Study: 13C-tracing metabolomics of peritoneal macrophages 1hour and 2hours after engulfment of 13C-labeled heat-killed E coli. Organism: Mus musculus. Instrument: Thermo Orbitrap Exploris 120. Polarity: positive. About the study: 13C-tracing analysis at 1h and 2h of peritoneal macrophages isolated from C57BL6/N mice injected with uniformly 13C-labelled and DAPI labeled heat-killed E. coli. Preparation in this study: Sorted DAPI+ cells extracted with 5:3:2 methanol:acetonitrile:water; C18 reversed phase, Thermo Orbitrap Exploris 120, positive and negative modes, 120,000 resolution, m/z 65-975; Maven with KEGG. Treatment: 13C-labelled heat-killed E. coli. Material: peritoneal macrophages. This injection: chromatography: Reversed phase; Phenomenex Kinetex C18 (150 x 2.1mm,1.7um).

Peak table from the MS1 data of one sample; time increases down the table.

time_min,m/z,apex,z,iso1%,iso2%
2.60,448.337,4.9e4,-,-,-
2.60,133.033,4.6e4,-,-,-
2.61,804.552,3.3e5,-,-,-
2.61,556.442,2.3e5,-,-,-
2.61,84.398,1.3e5,-,-,-
2.61,84.510,1.0e5,-,-,-
2.61,86.953,7.5e4,-,-,-
2.61,561.398,7.2e4,-,-,-
2.61,415.043,5.5e4,-,-,-
2.61,172.115,5.0e4,-,-,-
2.61,364.342,4.1e4,-,-,-
2.61,834.526,4.0e4,-,-,-
2.61,136.087,3.1e5,-,-,-
2.61,781.053,1.2e5,-,-,-
2.61,517.371,9.1e4,-,-,-
2.61,824.539,7.5e4,-,-,-
2.61,123.092,6.1e4,-,-,-
2.61,614.484,6.0e4,-,-,-
2.61,84.064,6.0e4,-,-,-
2.61,127.123,5.4e4,-,-,-
2.61,134.071,4.9e4,-,-,-
2.61,177.077,4.7e4,-,-,-
2.61,815.577,4.1e4,-,-,-
2.61,512.416,2.4e5,1,27,-
2.61,576.332,2.3e5,1,32,-
2.61,548.301,1.3e5,1,35,-
2.61,798.626,5.1e4,-,-,-
2.61,181.988,4.4e4,-,-,-
2.61,875.558,3.7e4,-,-,-
2.62,531.274,1.1e5,-,-,-
2.62,388.394,1.1e5,1,32,-
2.62,553.256,9.8e4,-,-,-
2.62,807.069,5.9e4,-,-,-
2.62,426.218,4.2e4,-,-,-
2.62,468.390,2.0e5,1,27,-
2.62,782.061,1.4e5,-,-,-
2.62,473.345,1.1e5,-,-,-
2.62,795.069,1.0e5,-,-,-
2.62,103.956,3.8e4,-,-,-
2.62,105.043,3.6e4,-,-,-
2.63,771.070,1.0e5,-,-,-
2.63,764.523,8.9e4,1,48,-
2.63,658.511,5.5e4,-,-,-
2.63,808.077,5.1e4,-,-,-
2.63,429.319,1.5e5,-,-,-
2.63,424.363,1.2e5,-,-,-
2.64,385.293,1.8e5,-,-,-
2.64,783.069,1.2e5,-,-,-
2.64,283.263,4.2e4,-,-,-
2.64,380.337,1.1e5,-,-,-
2.64,114.017,9.2e4,-,-,-
2.64,768.045,4.0e4,-,-,-
2.65,165.113,3.8e5,-,-,-
2.65,155.129,3.7e5,-,-,-
2.65,181.145,2.0e5,-,-,-
2.65,178.109,1.5e5,-,-,-
2.65,166.134,1.4e5,-,-,-
2.65,762.505,1.4e5,1,48,-
2.65,235.167,7.8e4,-,-,-
2.65,195.160,7.4e4,-,-,-
2.65,336.311,7.1e4,-,-,-
2.65,233.151,6.4e4,-,-,-
2.65,128.082,6.2e4,-,-,-
2.65,84.064,6.2e4,-,-,-
2.65,180.149,5.6e4,-,-,-
2.65,319.284,5.4e4,-,-,-
2.65,364.342,4.7e4,-,-,-
2.65,790.623,4.4e4,-,-,-
2.65,108.056,4.1e4,-,-,-
2.65,127.123,3.8e4,-,-,-
2.65,167.129,4.4e5,-,-,-
2.65,179.129,2.5e5,-,-,-
2.65,169.145,2.3e5,-,-,-
2.65,194.140,2.0e5,-,-,-
2.65,154.134,1.8e5,-,-,-
2.65,341.266,1.6e5,-,-,-
2.65,180.124,1.4e5,-,-,-
2.65,110.522,1.4e5,-,-,-
2.65,175.098,1.3e5,-,-,-
2.65,208.156,1.3e5,-,-,-
2.65,196.156,1.3e5,-,-,-
2.65,206.140,1.3e5,-,-,-
2.65,193.145,1.1e5,-,-,-
2.65,164.118,1.0e5,-,-,-
2.65,222.171,9.7e4,-,-,-
2.65,183.160,9.4e4,-,-,-
2.65,311.164,9.0e4,-,-,-
2.65,207.160,6.9e4,-,-,-
2.65,181.108,6.4e4,-,-,-
2.65,247.167,6.0e4,-,-,-
2.65,219.135,5.7e4,-,-,-
2.65,243.135,5.5e4,-,-,-
2.65,154.117,5.2e4,-,-,-
2.65,183.124,5.1e4,-,-,-
2.65,129.102,5.1e4,-,-,-
2.65,127.106,4.6e4,-,-,-
2.65,88.112,8.8e5,-,-,-
2.65,518.322,2.4e5,1,34,-
2.65,80.948,4.7e4,-,-,-
2.65,136.022,3.7e4,-,-,-
2.66,740.523,6.3e5,-,-,-
2.66,771.575,9.9e4,-,-,-
2.66,726.541,3.7e4,-,-,-
2.66,805.556,2.2e5,-,-,-
2.67,161.082,1.8e5,-,-,-
2.67,770.062,1.2e5,-,-,-
2.67,789.546,4.5e4,-,-,-
2.67,297.240,2.1e5,-,-,-
2.67,770.568,2.0e5,-,-,-
2.67,834.602,1.8e5,-,-,-
2.67,841.592,4.7e4,-,-,-
2.67,793.054,4.2e4,-,-,-
2.68,105.043,4.1e4,-,-,-
2.68,839.636,4.1e4,-,-,-
2.69,757.580,7.4e4,-,-,-
2.69,753.054,3.7e4,-,-,-
2.69,728.521,3.7e4,-,-,-
2.69,741.527,2.8e5,1,31,-
2.69,84.510,1.1e5,-,-,-
2.69,758.063,7.9e4,-,-,-
2.69,406.840,4.0e4,-,-,-
2.70,397.333,5.6e4,-,-,-
2.70,70.048,3.8e4,-,-,-
2.70,147.067,5.4e4,-,-,-
2.70,110.522,1.5e5,-,-,-
2.70,759.070,4.0e4,-,-,-
2.71,816.553,4.6e4,-,-,-
2.71,111.023,4.0e4,-,-,-
2.71,756.576,9.3e4,-,-,-
2.71,730.575,4.2e4,-,-,-
2.71,790.558,4.1e4,-,-,-
2.71,145.954,4.0e4,-,-,-
2.71,397.324,3.7e4,-,-,-
2.72,100.510,2.4e5,-,-,-
2.72,112.520,1.4e5,-,-,-
2.72,120.026,7.9e4,-,-,-
2.72,181.014,5.4e4,-,-,-
2.73,367.336,1.2e5,1,26,-
2.73,443.334,8.7e4,-,-,-
2.73,523.359,7.7e4,-,-,-
2.73,570.458,7.2e4,-,-,-
2.73,544.338,6.8e4,-,-,-
2.73,482.405,9.3e4,-,-,-
2.74,129.066,1.6e5,-,-,-
2.74,70.065,1.4e5,-,-,-
2.74,526.432,8.5e4,-,-,-
2.74,127.106,6.4e4,-,-,-
2.74,117.066,5.7e4,-,-,-
2.74,807.069,5.4e4,-,-,-
2.74,487.361,5.2e4,-,-,-
2.74,706.594,3.6e4,-,-,-
2.74,438.379,1.0e5,-,-,-
2.74,107.061,1.5e5,-,-,-
2.74,399.308,9.0e4,-,-,-
2.74,84.056,4.4e4,-,-,-
2.74,100.040,4.0e4,-,-,-
2.74,141.066,3.9e4,-,-,-
2.75,795.574,1.8e5,-,-,-
2.75,770.510,1.1e5,-,-,-
2.75,394.353,1.0e5,-,-,-
2.75,504.306,6.0e4,-,-,-
2.75,397.333,4.8e4,-,-,-
2.75,539.391,3.3e5,-,-,-
2.75,482.324,2.8e5,1,27,-
2.75,84.286,2.7e5,-,-,-
2.75,522.356,2.3e5,-,-,-
2.75,101.108,1.5e5,-,-,-
2.75,110.522,1.4e5,-,-,-
2.75,84.510,1.3e5,-,-,-
2.75,86.080,1.2e5,-,-,-
2.75,142.134,1.2e5,-,-,-
2.75,139.098,8.9e4,-,-,-
2.75,127.123,7.5e4,-,-,-
2.75,537.368,6.4e4,-,-,-
2.75,130.134,6.0e4,-,-,-
2.75,858.600,5.7e4,-,-,-
2.75,130.098,5.6e4,-,-,-
2.75,144.113,5.6e4,-,-,-
2.75,537.421,5.4e4,-,-,-
2.75,115.123,5.0e4,-,-,-
2.75,806.061,4.0e4,-,-,-
2.75,837.547,3.9e4,-,-,-
2.75,91.009,3.8e4,-,-,-
2.76,111.092,8.0e5,1,6,-
2.76,112.087,7.4e5,-,-,-
2.76,101.071,6.4e5,-,-,-
2.76,140.082,5.1e5,-,-,-
2.76,122.071,3.8e5,-,-,-
2.76,123.079,3.6e5,-,-,-
2.76,138.103,3.4e5,-,-,-
2.76,99.092,3.3e5,-,-,-
2.76,113.108,3.2e5,-,-,-
2.76,136.087,2.9e5,-,-,-
2.76,140.118,2.8e5,-,-,-
2.76,95.061,2.4e5,-,-,-
2.76,114.103,2.3e5,-,-,-
2.76,98.072,1.6e5,-,-,-
2.76,112.519,1.6e5,-,-,-
2.76,125.107,1.4e5,-,-,-
2.76,137.082,1.2e5,-,-,-
2.76,96.056,7.5e4,-,-,-
2.76,134.071,6.2e4,-,-,-
2.76,139.123,6.0e4,-,-,-
2.76,221.151,5.4e4,-,-,-
2.76,86.060,4.9e4,-,-,-
2.76,177.077,4.6e4,-,-,-
2.76,97.515,4.5e4,-,-,-
2.76,154.117,4.1e4,-,-,-
2.76,537.360,3.7e4,-,-,-
2.76,327.196,8.7e4,-,-,-
2.76,350.326,6.3e4,-,-,-
2.76,161.970,5.0e4,-,-,-
2.76,707.542,4.6e4,-,-,-
2.76,839.563,4.4e4,-,-,-
2.76,133.033,4.2e4,-,-,-
2.77,516.416,4.6e5,-,-,-
2.77,794.569,2.7e5,-,-,-
2.77,114.128,1.1e5,-,-,-
2.77,540.406,6.7e4,-,-,-
2.77,205.017,6.7e4,-,-,-
2.77,192.138,3.7e4,-,-,-
2.77,426.218,3.7e4,-,-,-
2.77,132.035,1.2e5,-,-,-
2.77,737.580,7.3e4,-,-,-
2.77,517.409,6.7e4,-,-,-
2.77,534.435,6.0e4,-,-,-
2.77,398.842,4.5e4,-,-,-
2.78,533.443,5.1e5,1,18,-
2.78,560.471,4.0e5,-,-,-
2.78,111.519,1.2e5,-,-,-
2.78,79.029,6.9e4,-,-,-
2.78,357.301,6.0e4,-,-,-
2.78,119.528,5.5e4,-,-,-
2.78,580.361,3.9e4,-,-,-
2.78,111.522,5.0e5,-,-,-
2.78,553.369,3.6e5,1,35,-
2.78,554.176,2.1e5,1,53,29
2.78,559.132,1.2e5,1,42,-
2.78,371.101,8.5e4,-,-,-
2.78,789.547,5.8e4,-,-,-
2.78,353.299,5.8e4,-,-,-
2.78,167.986,5.2e4,-,-,-
2.78,758.525,4.6e4,-,-,-
2.79,818.606,3.0e5,-,-,-
2.79,328.194,5.9e4,-,-,-
2.79,283.263,4.2e4,-,-,-
2.79,748.528,5.6e5,1,52,-
2.79,84.510,1.3e5,-,-,-
2.79,791.541,9.0e4,-,-,-
2.79,361.234,8.4e4,-,-,-
2.79,172.115,5.2e4,-,-,-
2.79,383.216,4.8e4,-,-,-
2.79,280.097,4.6e4,-,-,-
2.79,781.594,4.0e4,-,-,-
2.79,99.512,6.6e5,-,-,-
2.79,702.544,1.5e5,-,-,-
2.79,561.474,1.4e5,-,-,-
2.79,540.393,1.2e5,-,-,-
2.79,165.991,1.1e5,-,-,-
2.79,143.959,1.1e5,-,-,-
2.79,703.476,7.9e4,-,-,-
2.79,217.120,5.8e4,-,-,-
2.79,447.347,5.1e4,-,-,-
2.79,86.097,4.9e4,-,-,-
2.79,178.134,4.9e4,-,-,-
2.79,143.981,4.6e4,-,-,-
2.80,186.981,5.4e5,-,-,-
2.80,101.035,4.4e5,-,-,-
2.80,112.520,2.1e5,-,-,-
2.80,182.962,4.8e4,-,-,-
2.80,577.469,3.7e4,-,-,-
2.80,115.050,1.9e5,-,-,-
2.80,771.610,1.4e5,-,-,-
2.80,406.748,7.4e4,-,-,-
2.80,815.576,3.8e4,-,-,-
2.80,354.932,3.8e4,-,-,-
2.81,517.420,8.7e4,-,-,-
2.81,327.698,5.7e4,-,-,-
2.81,182.140,5.3e4,-,-,-
2.81,178.991,4.7e4,-,-,-
2.81,555.366,4.6e4,-,-,-
2.81,216.124,3.9e4,-,-,-
2.81,249.182,3.7e4,-,-,-
2.81,84.064,1.1e5,-,-,-
2.81,176.106,7.9e4,-,-,-
2.81,100.063,6.4e4,-,-,-
2.81,189.113,6.4e4,-,-,-
2.81,326.196,4.8e4,-,-,-
2.81,229.120,4.4e4,-,-,-
2.81,136.022,3.7e4,-,-,-
2.82,209.013,1.3e5,-,-,-
2.82,145.954,4.4e4,-,-,-
2.82,199.180,3.9e4,-,-,-
2.82,256.264,7.2e5,1,16,-
2.83,132.531,3.9e5,-,-,-
2.83,133.033,4.0e4,-,-,-
2.83,744.555,8.5e5,1,44,-
2.83,90.507,4.2e5,-,-,-
2.83,792.590,3.2e5,1,49,-
2.83,91.505,1.9e5,-,-,-
2.83,355.282,1.3e5,-,-,-
2.83,703.548,7.1e4,-,-,-
2.83,87.288,5.7e4,-,-,-
2.83,397.325,4.8e4,-,-,-
2.83,187.984,3.9e4,-,-,-
2.83,756.576,3.8e4,-,-,-
2.84,768.554,7.9e5,1,58,-
2.84,139.988,4.8e5,-,-,-
2.84,766.538,4.0e5,1,49,-
2.84,113.017,3.1e5,-,-,-
2.84,819.610,1.8e5,-,-,-
2.84,84.510,1.4e5,-,-,-
2.84,87.177,1.4e5,-,-,-
2.84,84.064,1.0e5,-,-,-
2.84,784.078,8.1e4,-,-,-
2.84,771.514,7.6e4,-,-,-
2.84,133.530,6.6e4,-,-,-
2.84,81.731,4.8e4,-,-,-
2.84,562.478,3.9e4,-,-,-
2.84,74.060,2.4e5,-,-,-
2.84,184.002,7.5e4,-,-,-
2.84,407.847,5.3e4,-,-,-
2.84,730.575,4.3e4,-,-,-
2.84,821.624,4.1e4,-,-,-
2.84,339.289,3.9e4,-,-,-
2.84,758.525,3.8e4,-,-,-
2.84,857.587,3.7e4,-,-,-
2.84,112.087,6.3e5,-,-,-
2.84,140.118,2.1e5,-,-,-
2.84,114.103,1.6e5,-,-,-
2.84,790.538,1.5e5,-,-,-
2.84,72.081,1.5e5,-,-,-
2.84,129.102,4.8e4,-,-,-
2.84,115.123,4.6e4,-,-,-
2.84,156.113,4.3e4,-,-,-
2.84,772.582,4.3e4,-,-,-
2.84,180.149,4.3e4,-,-,-
2.84,144.113,3.7e4,-,-,-
2.85,75.100,4.2e4,-,-,-
2.85,87.055,3.8e4,-,-,-
2.85,207.018,3.0e5,-,-,-
2.85,742.537,4.4e4,-,-,-
2.85,397.333,4.4e4,-,-,-
2.85,353.299,4.2e4,-,-,-
2.86,140.996,1.4e5,-,-,-
2.86,282.279,1.2e5,-,-,-
2.86,788.520,7.9e4,-,-,-
2.86,142.991,7.4e4,-,-,-
2.86,384.371,7.1e4,-,-,-
2.86,100.014,6.5e4,-,-,-
2.86,772.077,3.9e4,-,-,-
2.86,141.983,1.9e5,-,-,-
2.86,226.012,1.3e5,-,-,-
2.86,110.522,9.6e4,-,-,-
2.86,796.077,6.2e4,-,-,-
2.86,133.033,4.1e4,-,-,-
2.86,176.120,3.8e4,-,-,-
2.87,816.552,4.9e4,-,-,-
2.87,790.558,4.3e4,-,-,-
2.87,127.106,4.9e4,-,-,-
2.87,168.149,4.5e4,-,-,-
2.87,790.623,4.3e4,-,-,-
2.87,808.077,4.1e4,-,-,-
2.87,237.182,4.0e4,-,-,-
2.88,182.140,4.8e4,-,-,-
2.88,537.422,5.1e4,-,-,-
2.88,844.519,3.9e4,-,-,-
2.88,789.523,3.9e4,-,-,-
2.88,729.563,3.8e4,-,-,-
2.88,369.384,3.8e4,-,-,-
2.88,383.367,2.2e5,-,-,-
2.88,166.097,9.7e4,-,-,-
2.88,232.182,6.7e4,-,-,-
2.88,162.090,4.1e4,-,-,-
2.88,218.104,4.0e4,-,-,-
2.89,228.008,6.4e4,-,-,-
2.89,798.541,4.7e4,-,-,-
2.89,82.053,1.5e5,-,-,-
2.90,112.520,1.4e5,-,-,-
2.90,467.333,5.0e4,-,-,-
2.90,398.842,3.7e4,-,-,-
2.90,84.064,7.7e4,-,-,-
2.90,210.171,5.8e4,-,-,-
2.90,214.109,5.6e4,-,-,-
2.90,229.120,5.2e4,-,-,-
2.90,249.182,4.7e4,-,-,-
2.90,208.119,4.5e4,-,-,-
2.90,180.149,4.4e4,-,-,-
2.90,87.055,3.9e4,-,-,-
2.90,207.160,3.7e4,-,-,-
2.91,815.577,3.9e4,-,-,-
2.91,158.986,4.4e4,-,-,-
2.92,466.329,1.6e5,-,-,-
2.92,759.070,4.8e4,-,-,-
2.92,111.018,4.0e4,-,-,-
2.92,841.592,3.9e4,-,-,-
2.92,777.563,6.3e4,-,-,-
2.93,188.979,8.6e4,-,-,-
2.93,496.421,5.4e4,-,-,-
2.93,136.022,3.9e4,-,-,-
